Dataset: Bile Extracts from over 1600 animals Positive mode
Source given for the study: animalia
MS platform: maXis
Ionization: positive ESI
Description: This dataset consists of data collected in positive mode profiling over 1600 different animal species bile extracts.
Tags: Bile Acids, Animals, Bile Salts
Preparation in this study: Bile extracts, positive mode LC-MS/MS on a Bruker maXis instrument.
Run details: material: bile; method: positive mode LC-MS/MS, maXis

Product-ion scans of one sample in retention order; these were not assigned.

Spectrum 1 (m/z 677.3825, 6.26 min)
- ++ (4-15%): 184.070 560.246 200.950 502.282 483.221 386.905 217.025 535.273 118.970 231.054 483.012 503.400 218.984 590.308
- +++ (15-50%): 483.345 502.355 484.322
- ++++ (50-100%): 501.352

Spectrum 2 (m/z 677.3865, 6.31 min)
- + (0-4%): 483.265 337.095 500.352 501.235
- ++ (4-15%): 484.342 503.346 217.030 502.276 135.001 484.285
- +++ (15-50%): 483.347 502.356
- ++++ (50-100%): 501.350

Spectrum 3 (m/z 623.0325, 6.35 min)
- ++ (4-15%): 331.954 413.972 541.010 351.960 457.980 353.956 352.943 287.951 125.990 289.945 395.970 329.962 373.968
- +++ (15-50%): 477.987 558.013 393.968 475.996 455.990 415.975 165.088
- ++++ (50-100%): 540.005 623.033

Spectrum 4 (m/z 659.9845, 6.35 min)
- ++ (4-15%): 184.076 361.308 468.349 481.317 483.327 526.286 199.023 200.026 483.289 111.117 487.368 161.100 398.906 163.114
- +++ (15-50%): 467.346 486.349 217.026
- ++++ (50-100%): 485.358

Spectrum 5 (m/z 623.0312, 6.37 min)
- ++ (4-15%): 415.971 541.009 331.955 351.955 289.943 395.967 248.980 267.943 457.980 475.942 416.953 354.937 311.947 349.962
- +++ (15-50%): 477.991 558.016 393.970 475.996 455.985 413.979
- ++++ (50-100%): 540.005 623.032

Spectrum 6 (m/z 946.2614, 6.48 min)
- + (0-4%): 325.146
- ++ (4-15%): 326.232 645.018 643.935 326.178
- +++ (15-50%): 644.014
- ++++ (50-100%): 325.234

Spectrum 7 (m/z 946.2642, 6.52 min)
- + (0-4%): 184.069 644.905
- ++ (4-15%): 325.155 645.002
- +++ (15-50%): 644.009 326.238
- ++++ (50-100%): 325.236

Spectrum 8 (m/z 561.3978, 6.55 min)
- + (0-4%): 371.121 161.022 183.063
- ++ (4-15%): 149.021 225.118 245.090
- ++++ (50-100%): 561.395

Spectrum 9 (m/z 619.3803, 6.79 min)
- ++ (4-15%): 331.959 415.968 443.344 541.012 351.954 289.943 329.957 395.964 333.946 269.939 290.927 165.091 349.968 353.953 245.940
- +++ (15-50%): 477.989 558.019 393.971 475.996 455.987 413.972
- ++++ (50-100%): 540.006

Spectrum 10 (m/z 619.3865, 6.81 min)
- ++ (4-15%): 331.949 333.945 443.343 291.941 541.001 329.963 352.941 274.933 353.958 199.021 494.010 289.945 602.027 269.931
- +++ (15-50%): 558.020 477.993 475.994 393.972 455.983 413.977 415.977
- ++++ (50-100%): 540.004

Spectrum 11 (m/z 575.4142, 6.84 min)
- + (0-4%): 301.138 393.215
- ++++ (50-100%): 575.411

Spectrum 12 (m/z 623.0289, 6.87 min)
- ++ (4-15%): 413.978 331.948 541.011 329.958 559.016 289.946 125.991 373.963 287.948 204.975 478.980 353.954 411.977 333.953
- +++ (15-50%): 558.018 393.969 455.990 475.989 415.974
- ++++ (50-100%): 540.005 623.031 477.989

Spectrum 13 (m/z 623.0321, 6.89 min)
- ++ (4-15%): 415.963 373.969 290.929 457.979 395.964 351.962 291.939 289.946 292.924 353.962 478.991 349.961
- +++ (15-50%): 477.988 558.014 393.967 455.986 475.993 413.975 331.957 541.009
- ++++ (50-100%): 540.005 623.036

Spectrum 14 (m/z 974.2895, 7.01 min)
- + (0-4%): 353.207 646.011 500.857 184.045 439.791 252.900 274.887 226.908 377.270 698.773 884.416
- ++ (4-15%): 354.252 645.008 184.076 643.847 353.171
- ++++ (50-100%): 644.019 353.267

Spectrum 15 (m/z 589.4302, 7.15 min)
- + (0-4%): 184.069
- ++ (4-15%): 191.110 121.099 191.183 95.091 151.075 216.084
- ++++ (50-100%): 589.428

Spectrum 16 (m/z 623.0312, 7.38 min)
- ++ (4-15%): 541.010 289.945 351.960 413.984 333.939 395.971 391.978 287.950 269.938 457.974 559.025 353.960 411.982
- +++ (15-50%): 477.991 558.017 455.982 393.971 475.989 331.951 415.973
- ++++ (50-100%): 540.006 623.032

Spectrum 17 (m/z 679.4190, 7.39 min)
- ++ (4-15%): 226.941 184.070 312.897 336.903 677.399 135.033 298.919 368.869 336.936 402.877 222.125 181.092
- +++ (15-50%): 335.212 200.948
- ++++ (50-100%): 679.420

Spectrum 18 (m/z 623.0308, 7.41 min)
- ++ (4-15%): 331.954 413.969 289.944 541.011 353.954 351.956 329.950 291.939 457.985 478.985 373.955 287.948 333.955 204.975
- +++ (15-50%): 477.987 558.020 393.970 475.996 455.985 415.975
- ++++ (50-100%): 540.005 623.031

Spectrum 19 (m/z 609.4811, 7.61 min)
- + (0-4%): 283.199
- ++ (4-15%): 200.948 185.083 607.364 431.352 309.258 184.074 200.925 226.944 328.148 184.055 104.105 134.992 165.068
- +++ (15-50%): 328.220
- ++++ (50-100%): 327.225

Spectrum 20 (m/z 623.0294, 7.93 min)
- ++ (4-15%): 331.949 351.960 540.995 290.936 247.934 289.938 291.937 204.981 416.962 457.979 559.022 226.953 125.992
- +++ (15-50%): 477.985 558.018 475.993 415.969 455.989 413.972 393.973
- ++++ (50-100%): 540.006 623.036

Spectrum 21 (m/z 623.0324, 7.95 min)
- ++ (4-15%): 413.967 541.006 351.955 331.957 287.944 331.932 394.964 333.945 395.975 269.936 457.967 373.964 433.982 558.977
- +++ (15-50%): 477.988 558.011 455.988 393.971 475.998 415.970
- ++++ (50-100%): 623.036 540.005

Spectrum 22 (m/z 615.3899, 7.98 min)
- ++ (4-15%): 329.240 181.007 200.020 163.000 218.928 174.952 312.304
- +++ (15-50%): 615.386
- ++++ (50-100%): 199.021

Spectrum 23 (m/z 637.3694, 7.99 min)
- + (0-4%): 329.211 161.100 438.348 159.015 461.308 226.942 577.325 205.006 371.061 461.348 120.985 135.005 221.011 158.965
- ++ (4-15%): 132.984 160.984 329.245 116.993 104.992 251.092 462.355
- ++++ (50-100%): 637.364

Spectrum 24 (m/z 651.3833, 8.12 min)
- + (0-4%): 205.008 220.964 131.010 453.354 244.981 452.361 176.994 162.997 457.358 210.053 475.317 160.986
- ++ (4-15%): 132.988 159.005 116.992 104.988 310.938 200.948 220.998 475.342
- +++ (15-50%): 223.023
- ++++ (50-100%): 651.382

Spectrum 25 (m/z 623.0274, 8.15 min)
- ++ (4-15%): 541.018 449.318 220.999 331.959 351.960 478.997 413.962 269.937 104.995 393.938 476.998 289.942 415.931 354.944
- +++ (15-50%): 477.988 558.018 415.971 475.990 393.973 455.985
- ++++ (50-100%): 623.028 540.003

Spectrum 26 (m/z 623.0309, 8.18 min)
- ++ (4-15%): 455.983 331.946 540.999 289.942 449.334 269.937 329.957 373.959 221.003 478.971 539.887 125.994 274.919 287.936
- +++ (15-50%): 558.015 477.993 393.970 475.985 413.978 415.975
- ++++ (50-100%): 540.005 623.028

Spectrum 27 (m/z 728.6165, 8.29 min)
- + (0-4%): 281.149 344.226 359.213 174.937 393.258 318.863
- ++ (4-15%): 252.878 279.161 200.948 390.344 270.977 391.183 394.299 279.133 244.982 360.325 184.073 394.272 260.950
- +++ (15-50%): 393.298 392.282
- ++++ (50-100%): 391.280

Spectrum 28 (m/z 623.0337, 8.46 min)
- ++ (4-15%): 290.926 289.947 559.022 457.984 269.926 539.918 216.916 395.955 329.957 602.018
- +++ (15-50%): 477.988 558.018 455.985 393.961 475.995 413.979 415.969 351.960 331.951 541.011
- ++++ (50-100%): 540.008 623.032

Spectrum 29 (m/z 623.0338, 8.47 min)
- ++ (4-15%): 226.947 289.932 204.974 540.999 158.963 331.955 216.926 287.942 457.991 200.948 478.980 311.950 247.994
- +++ (15-50%): 477.993 558.027 455.984 475.993 393.970 413.986 415.971
- ++++ (50-100%): 623.030 540.003

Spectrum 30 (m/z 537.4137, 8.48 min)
- + (0-4%): 256.278 328.904 444.194 396.276 282.283
- ++ (4-15%): 255.152 284.298 200.922 283.272 311.289
- +++ (15-50%): 200.954
- ++++ (50-100%): 537.409
